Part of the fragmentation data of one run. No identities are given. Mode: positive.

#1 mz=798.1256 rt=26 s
160.074 | 100 / 161.078 | 9 / 177.101 | 16 / 622.028 | 13

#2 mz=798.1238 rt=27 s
160.074 | 100 / 161.077 | 12 / 177.101 | 14 / 622.030 | 13

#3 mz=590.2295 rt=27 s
70.064 | 4 / 102.054 | 6 / 126.055 | 4 / 130.049 | 3 / 148.054 | 3 /
160.071 | 3 / 171.074 | 4 / 181.095 | 8 / 185.090 | 3 / 189.088 | 30 /
209.092 | 10 / 217.079 | 21 / 245.113 | 100 / 246.116 | 12 / 291.000 | 6 /
309.004 | 4 / 346.125 | 5

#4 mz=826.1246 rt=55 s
188.070 | 35 / 189.073 | 5 / 205.096 | 15 / 622.030 | 100 / 623.031 | 16 /
624.037 | 3

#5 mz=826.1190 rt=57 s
188.069 | 30 / 189.072 | 3 / 205.095 | 11 / 622.028 | 100 / 623.031 | 16

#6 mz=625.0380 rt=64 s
477.989 | 5 / 540.006 | 12 / 558.016 | 4 / 622.029 | 100 / 623.032 | 19

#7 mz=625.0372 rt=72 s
477.988 | 4 / 540.006 | 11 / 558.016 | 4 / 622.029 | 100 / 623.032 | 19

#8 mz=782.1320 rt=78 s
144.080 | 100 / 145.083 | 9 / 159.063 | 12 / 161.105 | 18 / 622.027 | 20 /
623.036 | 5 / 644.019 | 4

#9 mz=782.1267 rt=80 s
143.070 | 4 / 144.079 | 100 / 145.082 | 15 / 159.061 | 4 / 161.105 | 19 /
622.025 | 29 / 644.016 | 6

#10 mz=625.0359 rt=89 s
477.989 | 4 / 540.006 | 12 / 558.017 | 4 / 622.029 | 100 / 623.032 | 18

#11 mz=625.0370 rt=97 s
477.990 | 4 / 540.006 | 12 / 558.017 | 4 / 622.029 | 100 / 623.032 | 18

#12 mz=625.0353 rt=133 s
477.989 | 5 / 540.005 | 12 / 558.016 | 4 / 622.029 | 100 / 623.032 | 19

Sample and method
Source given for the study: food metagenome
Instrument: maXis
Study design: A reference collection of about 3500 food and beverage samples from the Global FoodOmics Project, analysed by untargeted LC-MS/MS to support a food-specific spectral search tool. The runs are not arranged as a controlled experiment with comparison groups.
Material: food and beverage
Method: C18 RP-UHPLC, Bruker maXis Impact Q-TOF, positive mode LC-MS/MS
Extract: ethanol
Data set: Global Foodomics dataset 3500
